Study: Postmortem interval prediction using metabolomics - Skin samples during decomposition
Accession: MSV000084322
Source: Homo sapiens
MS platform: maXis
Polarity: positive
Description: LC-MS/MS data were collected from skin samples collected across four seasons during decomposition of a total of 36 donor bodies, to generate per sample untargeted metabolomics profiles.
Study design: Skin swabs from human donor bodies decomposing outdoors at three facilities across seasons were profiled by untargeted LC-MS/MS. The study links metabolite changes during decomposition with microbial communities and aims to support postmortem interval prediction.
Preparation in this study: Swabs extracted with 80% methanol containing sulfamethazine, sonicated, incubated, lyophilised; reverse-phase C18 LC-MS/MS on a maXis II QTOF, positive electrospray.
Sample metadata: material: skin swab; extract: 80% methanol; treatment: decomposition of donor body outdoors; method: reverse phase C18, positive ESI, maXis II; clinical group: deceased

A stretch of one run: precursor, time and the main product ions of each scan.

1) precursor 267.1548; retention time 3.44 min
```
- (267.155) 100
- (249.148) 11
- (141.085) 7
- (251.119) 6
- (247.127) 5
- (223.141) 4
- (170.065) 4
- (221.161) 4
- (249.120) 4
- (265.137) 3
- (105.069) 3
- (249.172) 3
- (130.076) 3
- (242.027) 3
- (248.129) 3
- (218.113) 3
- (160.117) 3
- (231.175) 3
- (181.034) 3
- (197.117) 3
- (203.105) 3
- (233.140) 3
```

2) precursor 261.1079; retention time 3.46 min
```
- (261.106) 100
- (243.140) 8
- (120.080) 6
- (225.143) 6
- (233.163) 4
- (184.063) 4
- (189.114) 4
- (95.053) 3
- (217.135) 3
- (169.051) 3
- (133.100) 3
- (160.987) 3
- (189.139) 3
- (243.077) 3
- (227.173) 3
- (259.084) 3
- (219.088) 3
- (245.163) 3
- (188.061) 3
- (121.893) 3
- (207.143) 2
- (234.166) 2
```

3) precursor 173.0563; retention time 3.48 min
```
- (173.058) 100
- (97.995) 12
- (142.022) 9
- (98.100) 8
- (93.071) 8
- (131.999) 7
- (144.132) 5
```

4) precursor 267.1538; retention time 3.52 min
```
- (267.157) 100
- (249.141) 5
- (249.064) 3
- (97.065) 3
- (191.147) 2
- (185.113) 2
- (261.110) 2
- (249.116) 2
- (251.164) 2
- (95.085) 2
- (189.121) 2
- (219.083) 2
- (233.155) 2
- (265.086) 2
- (203.141) 2
- (151.111) 2
- (159.119) 2
- (126.074) 2
- (112.073) 2
- (240.100) 2
- (199.031) 2
- (151.048) 2
```

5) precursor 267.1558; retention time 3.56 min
```
- (267.152) 100
- (249.148) 9
- (209.113) 5
- (251.141) 4
- (250.134) 3
- (265.128) 3
- (107.088) 3
- (161.095) 3
- (163.108) 3
- (151.065) 3
- (195.066) 3
- (171.102) 3
- (251.175) 3
- (229.082) 3
- (239.184) 3
- (193.113) 2
- (183.041) 2
- (190.145) 2
- (231.110) 2
- (247.090) 2
- (121.088) 2
- (190.824) 2
```

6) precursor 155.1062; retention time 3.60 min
```
- (155.104) 100
- (137.094) 64
- (93.069) 53
- (109.100) 41
- (95.086) 35
- (123.042) 23
- (96.093) 23
- (97.069) 23
- (128.083) 18
```

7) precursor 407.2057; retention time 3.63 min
```
- (407.204) 100
- (405.193) 43
- (251.121) 21
- (125.062) 11
- (233.080) 11
- (389.204) 10
- (292.134) 9
- (159.114) 9
- (387.216) 8
- (210.157) 8
- (249.095) 7
- (252.136) 7
- (304.994) 7
- (370.252) 7
- (125.094) 7
- (209.110) 7
- (405.267) 7
- (163.065) 7
- (405.103) 7
- (203.063) 6
- (371.180) 6
- (177.125) 6
```

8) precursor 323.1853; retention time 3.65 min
```
- (323.189) 100
- (321.174) 37
- (321.131) 32
- (249.140) 29
- (305.186) 22
- (204.169) 18
- (123.080) 17
- (234.133) 17
- (277.099) 15
- (121.062) 15
- (265.238) 15
- (300.073) 15
- (287.129) 14
- (168.088) 14
- (285.056) 14
- (177.088) 13
- (253.023) 13
- (211.132) 13
- (279.209) 12
- (288.174) 12
- (289.144) 12
- (173.131) 12
```

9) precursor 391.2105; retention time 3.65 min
```
- (391.208) 100
- (373.189) 12
- (389.191) 11
- (389.256) 9
- (233.084) 8
- (229.099) 7
- (375.210) 7
- (247.135) 6
- (389.143) 6
- (358.201) 5
- (211.132) 5
- (333.181) 5
- (374.204) 5
- (251.121) 5
- (191.104) 4
- (314.140) 4
- (227.126) 4
- (333.132) 4
- (307.202) 4
- (165.083) 4
- (233.116) 4
- (239.077) 4
```

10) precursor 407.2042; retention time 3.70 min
```
- (407.205) 100
- (405.217) 27
- (405.187) 22
- (251.123) 20
- (233.072) 15
- (389.206) 11
- (391.234) 10
- (249.105) 10
- (389.257) 10
- (139.068) 10
- (293.180) 9
- (225.118) 9
- (405.292) 8
- (405.116) 8
- (387.169) 7
- (251.045) 7
- (252.124) 6
- (221.116) 6
- (199.152) 6
- (243.079) 6
- (285.059) 6
- (316.089) 6
```

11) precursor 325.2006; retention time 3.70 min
```
- (323.177) 100
- (307.186) 62
- (323.149) 48
- (309.202) 47
- (310.207) 43
- (289.188) 40
- (167.109) 40
- (165.083) 37
- (307.146) 31
- (163.111) 29
- (209.154) 29
- (291.181) 29
- (151.102) 29
- (189.133) 29
- (275.022) 28
- (163.091) 28
- (183.103) 27
- (227.145) 25
- (308.180) 25
- (201.120) 25
- (88.081) 25
- (159.111) 25
```

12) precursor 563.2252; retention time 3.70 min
```
- (337.103) 100
- (249.111) 16
- (338.108) 11
- (247.123) 10
- (249.142) 9
- (365.188) 9
- (337.205) 8
- (365.135) 8
- (335.151) 7
- (335.182) 7
- (283.126) 7
- (351.176) 7
- (323.192) 7
- (325.203) 6
- (245.147) 6
- (561.267) 6
- (560.261) 6
- (229.176) 6
- (189.134) 5
- (313.685) 5
- (350.169) 5
- (442.275) 5
```

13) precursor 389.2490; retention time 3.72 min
```
- (389.248) 100
- (217.084) 12
- (387.216) 9
- (227.132) 8
- (387.145) 7
- (369.132) 5
- (373.190) 5
- (387.262) 5
- (183.049) 4
- (167.072) 4
- (177.053) 4
- (215.110) 4
- (279.069) 4
- (246.125) 4
- (240.051) 4
- (319.097) 4
- (140.120) 4
- (241.168) 4
- (174.122) 4
- (176.039) 4
- (149.059) 4
- (199.096) 4
```

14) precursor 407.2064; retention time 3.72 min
```
- (407.211) 100
- (233.077) 44
- (405.190) 31
- (233.049) 13
- (243.111) 11
- (195.094) 10
- (159.081) 8
- (391.198) 8
- (105.073) 7
- (209.121) 7
- (234.074) 7
- (193.062) 6
- (167.105) 6
- (199.131) 6
- (233.150) 5
- (363.253) 5
- (235.121) 5
- (245.128) 5
- (221.149) 5
- (360.244) 5
- (199.067) 5
- (251.128) 5
```

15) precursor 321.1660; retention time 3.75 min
```
- (321.162) 100
- (319.175) 16
- (149.094) 8
- (207.056) 7
- (303.131) 7
- (191.067) 7
- (194.077) 7
- (319.126) 7
- (236.097) 7
- (202.044) 7
- (109.090) 7
- (189.132) 7
- (194.151) 6
- (287.169) 6
- (301.195) 6
- (86.071) 6
- (133.090) 6
- (217.119) 6
- (291.141) 6
- (157.070) 6
- (191.138) 6
- (169.081) 6
```

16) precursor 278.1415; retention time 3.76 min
```
- (179.025) 100
- (262.141) 93
- (241.062) 89
- (155.103) 78
- (234.184) 76
- (260.205) 74
- (276.204) 73
- (260.162) 71
- (105.018) 68
- (262.234) 68
- (111.086) 67
- (93.069) 64
- (95.051) 64
- (213.172) 63
- (196.094) 62
- (203.093) 58
- (113.095) 55
- (259.123) 55
- (97.104) 54
- (123.049) 54
- (163.048) 54
- (82.066) 53
```

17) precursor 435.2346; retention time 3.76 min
```
- (433.214) 100
- (433.260) 60
- (233.079) 48
- (261.103) 30
- (265.139) 26
- (228.119) 25
- (433.160) 23
- (279.116) 20
- (301.140) 19
- (337.162) 19
- (417.213) 19
- (173.111) 18
- (234.090) 18
- (183.085) 17
- (212.144) 17
- (417.284) 17
- (262.142) 16
- (102.055) 15
- (229.095) 15
- (167.051) 15
- (281.059) 15
- (229.137) 14
```

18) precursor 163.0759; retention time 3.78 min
```
- (105.035) 100
- (140.009) 51
- (145.110) 39
- (145.014) 37
- (122.089) 33
- (139.980) 33
- (106.033) 31
- (106.015) 29
- (119.020) 28
- (157.040) 12
```

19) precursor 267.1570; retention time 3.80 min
```
- (267.154) 100
- (249.152) 6
- (207.138) 5
- (250.153) 5
- (99.082) 4
- (251.111) 4
- (111.080) 4
- (111.048) 4
- (175.150) 4
- (120.079) 4
- (250.128) 4
- (153.087) 4
- (220.118) 4
- (223.138) 4
- (160.991) 4
- (250.189) 4
- (247.077) 4
- (123.086) 3
- (173.099) 3
- (191.052) 3
- (202.176) 3
- (236.171) 3
```

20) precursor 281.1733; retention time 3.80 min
```
- (281.170) 100
- (263.169) 29
- (177.090) 24
- (245.157) 16
- (263.132) 16
- (189.164) 13
- (99.048) 12
- (155.108) 12
- (227.190) 12
- (181.088) 12
- (195.097) 11
- (155.084) 10
- (279.155) 10
- (114.059) 10
- (262.138) 10
- (182.083) 9
- (138.068) 9
- (265.253) 9
- (151.110) 8
- (159.114) 8
- (165.072) 8
- (159.072) 8
```

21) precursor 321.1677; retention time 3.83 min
```
- (321.166) 100
- (319.156) 23
- (303.168) 11
- (190.085) 8
- (139.071) 8
- (247.097) 8
- (319.216) 8
- (203.061) 8
- (304.153) 7
- (120.073) 6
- (167.066) 6
- (203.039) 6
- (287.153) 6
- (162.092) 6
- (180.076) 6
- (251.139) 6
- (314.328) 6
- (263.122) 6
- (280.092) 6
- (142.097) 6
- (249.117) 6
- (287.111) 6
```

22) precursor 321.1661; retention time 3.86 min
```
- (321.163) 100
- (105.033) 18
- (249.147) 16
- (319.230) 16
- (195.106) 13
- (302.181) 13
- (172.170) 13
- (319.158) 12
- (319.170) 11
- (91.058) 10
- (229.180) 10
- (298.152) 10
- (192.135) 9
- (200.008) 9
- (107.077) 9
- (221.093) 9
- (125.090) 9
- (246.150) 9
- (285.214) 9
- (203.137) 9
- (263.060) 9
- (203.071) 8
```

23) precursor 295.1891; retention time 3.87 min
```
- (295.186) 100
- (209.113) 84
- (293.132) 60
- (293.173) 51
- (210.123) 39
- (125.096) 35
- (201.133) 35
- (277.162) 34
- (259.164) 34
- (278.198) 34
- (163.112) 31
- (113.091) 30
- (277.186) 30
- (293.206) 29
- (277.204) 28
- (127.099) 26
- (289.095) 25
- (105.071) 24
- (103.072) 23
- (255.225) 23
- (143.041) 22
- (101.060) 21
```

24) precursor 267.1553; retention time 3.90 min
```
- (267.155) 100
- (236.172) 12
- (237.178) 7
- (249.153) 6
- (209.119) 6
- (233.117) 6
- (190.968) 6
- (261.029) 6
- (249.076) 6
- (249.117) 5
- (159.115) 5
- (95.078) 5
- (150.122) 5
- (155.054) 5
- (247.091) 5
- (169.123) 4
- (179.148) 4
- (231.144) 4
- (208.146) 4
- (176.107) 4
- (99.076) 4
- (190.129) 4
```

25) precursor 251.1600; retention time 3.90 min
```
- (251.159) 100
- (191.099) 14
- (166.079) 9
- (249.154) 9
- (117.069) 8
- (138.123) 8
- (105.037) 8
- (147.117) 7
- (208.134) 7
- (127.078) 6
- (249.068) 6
- (206.098) 6
- (123.076) 6
- (171.115) 6
- (233.115) 6
- (245.072) 5
- (155.005) 5
- (191.052) 5
- (145.097) 5
- (233.144) 5
- (187.148) 5
- (172.102) 5
```

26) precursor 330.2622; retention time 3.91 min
```
- (330.259) 100
- (149.057) 87
- (144.139) 79
- (295.221) 42
- (184.134) 31
- (295.191) 22
- (209.116) 19
- (202.128) 16
- (184.080) 16
- (185.134) 15
- (229.099) 14
- (142.156) 14
- (311.212) 14
- (314.226) 13
- (311.161) 13
- (202.149) 13
- (97.059) 13
- (109.102) 12
- (312.239) 11
- (203.136) 11
- (233.195) 11
- (135.084) 11
```

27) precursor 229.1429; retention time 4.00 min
```
- (229.140) 100
- (109.098) 36
- (155.101) 14
- (173.118) 14
- (149.058) 14
- (149.045) 13
- (181.123) 13
- (175.152) 10
- (186.076) 9
- (103.077) 8
- (167.100) 8
- (103.040) 8
- (104.069) 8
- (210.155) 7
- (211.144) 7
- (166.120) 7
- (212.151) 7
- (165.095) 7
- (197.006) 7
- (193.143) 6
- (212.132) 6
- (186.929) 6
```

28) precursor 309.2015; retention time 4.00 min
```
- (309.202) 100
- (307.184) 22
- (291.195) 18
- (273.184) 7
- (293.207) 7
- (165.093) 6
- (189.116) 6
- (159.083) 5
- (275.198) 5
- (293.178) 5
- (292.192) 4
- (178.120) 4
- (169.083) 3
- (135.080) 3
- (307.101) 3
- (274.157) 3
- (97.090) 3
- (237.106) 3
- (111.041) 3
- (210.102) 3
- (213.156) 3
- (181.120) 3
```

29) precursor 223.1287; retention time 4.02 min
```
- (143.105) 100
- (206.151) 52
- (134.096) 25
- (125.098) 20
- (188.140) 14
- (108.075) 11
- (107.086) 7
- (120.083) 6
- (207.163) 5
- (125.074) 5
- (146.063) 5
- (173.121) 5
- (99.048) 5
- (205.117) 5
- (144.107) 5
- (149.139) 4
- (174.128) 4
- (107.045) 4
- (167.147) 4
- (207.129) 4
- (145.083) 4
- (164.087) 4
```

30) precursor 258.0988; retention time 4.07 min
```
- (163.076) 100
- (164.081) 94
- (105.037) 89
- (240.137) 66
- (178.987) 47
- (197.006) 47
- (119.081) 44
- (215.015) 43
- (193.111) 40
- (221.152) 39
- (241.129) 38
- (212.158) 37
- (160.994) 36
- (115.038) 33
- (106.046) 32
- (239.131) 31
- (238.040) 30
- (103.072) 27
- (256.133) 27
- (249.076) 26
- (196.973) 25
- (255.056) 25
```

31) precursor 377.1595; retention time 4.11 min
```
- (258.101) 100
- (295.085) 12
- (259.107) 8
- (215.020) 7
- (160.993) 7
- (197.010) 6
- (277.077) 6
- (313.092) 5
- (296.079) 4
```

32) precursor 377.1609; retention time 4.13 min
```
- (258.096) 100
- (177.088) 23
- (215.024) 23
- (160.985) 23
- (375.176) 22
- (375.221) 21
- (189.103) 16
- (209.116) 16
- (313.093) 16
- (163.070) 13
- (229.157) 13
- (186.109) 12
- (255.055) 12
- (358.135) 12
- (227.078) 12
- (185.120) 11
- (314.111) 11
- (191.059) 11
- (295.089) 11
- (193.108) 10
- (209.073) 10
- (218.154) 10
```

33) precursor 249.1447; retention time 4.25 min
```
- (230.087) 100
- (247.076) 95
- (123.114) 83
- (187.099) 83
- (91.057) 82
- (231.190) 82
- (159.072) 80
- (179.088) 72
- (231.057) 72
- (173.091) 70
- (187.149) 65
- (213.109) 65
- (213.130) 65
- (162.112) 63
- (105.034) 60
- (201.167) 58
- (231.136) 48
```

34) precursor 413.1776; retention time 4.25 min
```
- (149.063) 100
- (411.238) 62
- (203.093) 50
- (193.084) 48
- (398.317) 44
- (411.207) 42
- (307.120) 38
- (317.213) 33
- (175.109) 32
- (397.233) 32
- (105.031) 25
- (105.072) 25
- (241.123) 24
- (411.176) 22
- (395.273) 20
- (393.214) 20
- (230.205) 20
- (225.119) 19
- (272.223) 19
- (235.134) 18
- (380.236) 18
- (279.158) 17
```

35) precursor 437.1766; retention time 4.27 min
```
- (437.173) 100
- (435.162) 78
- (435.231) 24
- (235.132) 21
- (377.154) 17
- (435.270) 14
- (377.120) 8
- (245.139) 6
- (317.135) 6
- (417.228) 5
- (378.156) 5
- (175.108) 5
- (236.135) 5
- (228.128) 4
- (319.158) 4
- (261.109) 4
- (434.213) 3
- (377.076) 3
- (420.285) 3
```

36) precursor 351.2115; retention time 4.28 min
```
- (351.210) 100
- (349.201) 33
- (349.165) 20
- (109.099) 7
- (293.195) 6
- (349.120) 6
- (333.162) 5
- (259.198) 5
- (175.147) 5
- (184.133) 4
- (278.185) 4
- (332.162) 4
- (211.112) 4
- (251.157) 4
- (166.117) 4
- (155.094) 4
- (291.213) 4
- (333.133) 4
- (161.134) 4
- (204.994) 4
- (333.211) 4
- (181.043) 4
```

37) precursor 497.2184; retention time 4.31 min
```
- (261.109) 100
- (259.092) 43
- (495.234) 11
- (262.111) 10
- (495.270) 10
- (261.064) 9
- (495.199) 7
- (377.152) 7
- (260.095) 6
- (461.291) 5
- (401.195) 4
- (437.174) 4
```

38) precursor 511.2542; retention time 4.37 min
```
- (267.117) 100
- (509.268) 97
- (509.297) 73
- (323.143) 46
- (509.229) 43
- (301.106) 36
- (508.310) 36
- (261.109) 33
- (131.089) 32
- (209.109) 31
- (177.096) 30
- (273.154) 28
- (320.148) 28
- (309.164) 27
- (418.295) 27
- (451.139) 26
- (493.214) 26
- (275.105) 25
- (307.149) 25
- (343.141) 25
- (393.259) 25
- (265.098) 24
```

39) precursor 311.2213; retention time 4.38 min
```
- (293.208) 100
- (311.217) 54
- (293.174) 35
- (275.199) 29
- (125.098) 19
- (291.159) 18
- (277.177) 17
- (309.173) 17
- (291.191) 16
- (292.199) 15
- (294.206) 15
- (277.223) 14
- (93.067) 14
- (189.114) 14
- (309.197) 14
- (195.140) 13
- (295.206) 12
- (295.230) 12
- (293.130) 10
- (143.080) 9
- (121.106) 9
- (211.162) 9
```

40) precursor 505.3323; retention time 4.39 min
```
- (505.335) 100
- (503.240) 13
- (503.283) 11
- (267.153) 7
- (233.075) 6
- (261.109) 5
- (337.107) 4
- (277.180) 4
- (227.132) 3
- (351.223) 3
- (233.159) 3
- (238.109) 3
- (294.163) 3
- (435.229) 3
- (144.065) 3
- (223.128) 3
- (165.131) 2
- (155.107) 2
- (213.075) 2
- (249.109) 2
- (468.047) 2
- (469.340) 2
```

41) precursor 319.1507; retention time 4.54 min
```
- (319.149) 100
- (317.190) 4
- (99.046) 4
- (197.116) 4
- (300.246) 4
- (206.185) 4
- (149.060) 3
- (198.115) 3
- (173.089) 3
- (247.009) 2
- (317.136) 2
- (148.049) 2
- (210.141) 2
- (109.067) 2
- (273.232) 2
- (297.217) 2
- (105.014) 2
- (155.104) 2
- (259.107) 2
- (285.080) 2
- (301.189) 2
- (243.138) 2
```

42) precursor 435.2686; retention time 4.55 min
```
- (435.271) 100
- (433.251) 24
- (245.136) 6
- (433.138) 5
- (306.165) 5
- (349.222) 4
- (249.140) 4
- (169.009) 4
- (225.102) 4
- (261.098) 4
- (264.163) 3
- (399.306) 3
- (91.118) 3
- (134.027) 3
- (383.112) 3
- (432.310) 3
- (227.130) 3
- (209.116) 3
- (333.237) 3
- (231.138) 3
- (267.152) 3
- (330.168) 3
```

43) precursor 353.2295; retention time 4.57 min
```
- (353.228) 100
- (351.210) 41
- (351.170) 9
- (351.295) 7
- (335.196) 6
- (317.198) 6
- (241.186) 5
- (97.064) 4
- (167.108) 4
- (337.169) 4
- (192.105) 4
- (223.170) 4
- (247.173) 4
- (334.226) 4
- (271.094) 4
- (181.113) 4
- (316.195) 4
- (335.228) 3
- (308.135) 3
- (199.086) 3
- (316.113) 3
- (197.094) 3
```

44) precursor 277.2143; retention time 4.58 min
```
- (277.213) 100
- (213.126) 47
- (259.206) 46
- (223.096) 38
- (105.073) 32
- (178.063) 28
- (241.187) 26
- (179.100) 25
- (147.044) 25
- (261.184) 25
- (101.055) 24
- (160.979) 23
- (219.148) 23
- (200.080) 22
- (95.088) 22
- (259.135) 21
- (191.052) 21
- (211.047) 20
- (275.172) 20
- (195.083) 20
- (137.096) 19
- (177.096) 19
```

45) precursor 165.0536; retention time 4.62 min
```
- (165.052) 100
- (105.034) 18
- (121.025) 11
- (121.094) 8
- (106.032) 5
```

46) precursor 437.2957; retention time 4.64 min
```
- (435.269) 100
- (437.298) 65
- (141.069) 15
- (417.288) 7
- (139.102) 6
- (123.050) 6
- (175.107) 6
- (399.247) 6
- (301.136) 6
- (249.132) 6
- (263.126) 5
- (337.179) 5
- (276.183) 5
- (415.108) 5
- (209.119) 5
- (88.029) 5
- (195.075) 5
- (241.198) 5
- (417.260) 5
- (168.114) 5
- (302.179) 4
- (418.263) 4
```

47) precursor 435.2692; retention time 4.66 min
```
- (435.271) 100
- (433.251) 32
- (433.174) 8
- (248.196) 6
- (433.327) 6
- (233.083) 6
- (233.064) 5
- (417.240) 5
- (261.114) 5
- (247.109) 5
- (139.025) 5
- (365.147) 4
- (293.179) 4
- (227.127) 4
- (279.149) 4
- (292.154) 4
- (419.233) 4
- (351.184) 4
- (323.162) 4
- (375.190) 4
- (171.085) 4
- (317.171) 4
```

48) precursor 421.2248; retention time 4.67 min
```
- (419.235) 100
- (419.183) 21
- (105.033) 14
- (230.116) 13
- (261.110) 13
- (137.045) 13
- (121.060) 11
- (279.168) 11
- (217.167) 10
- (307.121) 10
- (341.198) 10
- (253.144) 10
- (139.114) 9
- (245.140) 9
- (174.990) 9
- (189.107) 9
- (233.110) 8
- (305.171) 8
- (149.098) 8
- (227.095) 8
- (227.120) 8
- (195.124) 8
```

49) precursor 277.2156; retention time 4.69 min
```
- (99.080) 100
- (155.088) 82
- (97.104) 82
- (105.070) 64
- (231.171) 64
- (275.283) 62
- (91.054) 57
- (237.036) 55
- (232.177) 54
- (105.029) 54
- (135.122) 52
- (186.965) 52
- (207.127) 51
- (173.125) 50
- (129.071) 49
- (191.133) 49
- (231.186) 49
- (261.147) 46
- (215.120) 45
- (275.097) 44
- (175.099) 42
- (155.070) 42
```

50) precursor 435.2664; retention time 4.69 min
```
- (435.268) 100
- (433.254) 38
- (248.200) 29
- (433.190) 13
- (134.031) 10
- (233.074) 10
- (189.108) 10
- (163.073) 7
- (114.061) 7
- (245.077) 5
- (416.292) 5
- (335.230) 5
- (212.132) 5
- (417.265) 5
- (238.100) 4
- (381.229) 4
- (417.237) 4
- (165.064) 4
- (171.078) 4
- (415.243) 4
- (121.070) 4
- (261.094) 4
```

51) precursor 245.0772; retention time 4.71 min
```
- (141.023) 100
- (146.115) 98
- (167.019) 94
- (204.139) 94
- (243.246) 91
- (221.092) 86
- (229.132) 83
- (135.098) 81
- (227.095) 78
- (95.086) 75
- (227.164) 73
- (231.056) 72
- (186.190) 63
- (235.096) 63
- (215.020) 61
- (180.830) 59
- (226.180) 58
- (126.117) 17
```

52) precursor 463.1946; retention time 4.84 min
```
- (463.191) 100
- (276.189) 35
- (461.245) 21
- (243.083) 19
- (461.279) 14
- (170.081) 9
- (230.192) 9
- (277.203) 9
- (460.269) 8
- (164.075) 8
- (292.177) 7
- (223.096) 7
- (325.164) 7
- (227.149) 7
- (293.163) 7
- (147.114) 7
- (379.133) 6
- (443.273) 6
- (444.283) 6
- (461.179) 6
- (267.106) 6
- (261.103) 6
```

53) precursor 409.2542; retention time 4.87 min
```
- (409.257) 100
- (407.240) 15
- (407.200) 9
- (393.269) 5
- (367.161) 4
- (393.227) 4
- (283.134) 4
- (363.259) 4
- (121.038) 3
- (238.152) 3
- (114.067) 3
- (249.126) 3
- (199.129) 3
- (269.134) 3
- (252.159) 3
- (259.210) 3
- (95.083) 3
- (227.133) 3
- (264.197) 3
- (370.219) 3
- (280.264) 3
- (345.251) 3
```

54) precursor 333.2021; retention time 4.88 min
```
- (333.202) 100
- (149.058) 16
- (331.184) 8
- (279.223) 6
- (297.242) 6
- (189.112) 4
- (280.226) 4
- (223.097) 3
- (295.223) 3
- (331.139) 3
- (109.098) 3
- (143.103) 3
- (315.203) 3
- (313.183) 3
- (331.221) 2
- (169.112) 2
- (251.246) 2
- (294.198) 2
- (315.245) 2
- (97.062) 2
- (139.123) 2
- (137.059) 2
```

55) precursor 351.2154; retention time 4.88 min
```
- (349.192) 100
- (211.102) 41
- (251.115) 39
- (349.155) 38
- (263.125) 34
- (315.191) 33
- (205.120) 31
- (180.116) 29
- (181.146) 28
- (185.127) 28
- (131.088) 28
- (332.185) 27
- (332.230) 27
- (333.202) 26
- (242.881) 25
- (278.205) 24
- (309.195) 24
- (111.078) 24
- (151.097) 24
- (129.091) 23
- (247.075) 23
- (151.071) 23
```

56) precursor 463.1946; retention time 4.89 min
```
- (463.192) 100
- (461.236) 33
- (461.298) 25
- (461.183) 24
- (276.197) 23
- (290.206) 20
- (134.033) 18
- (261.110) 18
- (233.082) 18
- (243.084) 17
- (320.192) 15
- (97.089) 15
- (163.120) 14
- (460.319) 13
- (341.141) 13
- (335.197) 11
- (432.284) 11
- (183.090) 10
- (446.235) 10
- (363.180) 10
- (369.199) 9
- (133.094) 9
```

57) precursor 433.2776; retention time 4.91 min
```
- (137.048) 100
- (415.241) 51
- (431.232) 39
- (137.020) 38
- (137.027) 38
- (225.154) 37
- (292.193) 37
- (123.112) 33
- (136.060) 31
- (431.176) 30
- (431.338) 30
- (399.169) 29
- (114.062) 29
- (417.264) 27
- (139.105) 25
- (285.181) 25
- (261.137) 24
- (178.171) 23
- (181.154) 22
- (175.089) 22
- (413.200) 22
- (233.073) 21
```

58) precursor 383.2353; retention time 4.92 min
```
- (365.231) 100
- (291.193) 72
- (381.213) 34
- (381.171) 31
- (292.201) 28
- (291.151) 23
- (165.090) 23
- (207.139) 23
- (366.234) 23
- (189.099) 17
- (365.145) 17
- (273.181) 15
- (189.129) 13
- (318.197) 12
- (195.095) 12
- (109.102) 12
- (137.101) 10
- (265.133) 10
- (365.350) 10
- (191.109) 9
- (292.174) 9
- (282.159) 9
```

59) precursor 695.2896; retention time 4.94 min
```
- (695.289) 100
- (635.265) 24
- (351.210) 14
- (337.093) 12
- (253.151) 10
- (693.397) 9
- (382.231) 9
- (693.360) 8
- (395.175) 8
- (636.263) 8
- (365.113) 8
- (195.097) 8
- (455.204) 7
- (379.209) 7
- (575.221) 6
- (263.083) 6
- (380.214) 6
- (693.297) 6
- (455.231) 6
- (353.181) 6
- (381.221) 6
- (692.406) 6
```

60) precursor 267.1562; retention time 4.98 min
```
- (267.154) 100
- (249.142) 14
- (265.257) 9
- (119.087) 7
- (197.162) 6
- (231.206) 6
- (133.109) 6
- (132.061) 5
- (171.066) 5
- (123.031) 5
- (183.059) 4
- (209.055) 4
- (250.201) 4
- (221.186) 4
- (150.122) 4
- (159.117) 4
- (215.006) 4
- (249.185) 4
- (227.080) 3
- (145.102) 3
- (149.089) 3
- (181.115) 3
```

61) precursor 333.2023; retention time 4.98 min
```
- (333.202) 100
- (149.059) 51
- (331.185) 13
- (149.031) 11
- (150.048) 9
- (297.241) 9
- (109.101) 8
- (279.236) 8
- (215.126) 7
- (295.235) 6
- (187.128) 5
- (105.031) 5
- (152.072) 5
- (331.143) 5
- (313.224) 5
- (98.027) 5
- (297.195) 5
- (247.046) 5
- (217.129) 4
- (189.111) 4
- (280.195) 4
- (155.058) 4
```

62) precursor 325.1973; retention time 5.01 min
```
- (307.188) 100
- (179.104) 78
- (167.104) 74
- (323.147) 68
- (239.112) 67
- (125.091) 60
- (193.120) 59
- (189.113) 55
- (289.176) 53
- (308.226) 51
- (187.075) 48
- (183.107) 45
- (185.037) 45
- (308.184) 43
- (121.073) 42
- (97.041) 41
- (207.104) 39
- (111.045) 38
- (144.058) 38
- (224.140) 38
- (226.157) 38
- (165.115) 37
```

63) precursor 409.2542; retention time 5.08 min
```
- (409.252) 100
- (407.230) 46
- (407.175) 22
- (407.280) 22
- (148.067) 20
- (130.049) 17
- (249.145) 15
- (155.082) 14
- (98.101) 13
- (219.167) 13
- (303.156) 12
- (234.984) 12
- (261.127) 11
- (389.238) 11
- (291.109) 11
- (347.269) 11
- (279.186) 11
- (175.145) 10
- (277.228) 10
- (227.102) 10
- (141.087) 10
- (253.061) 10
```
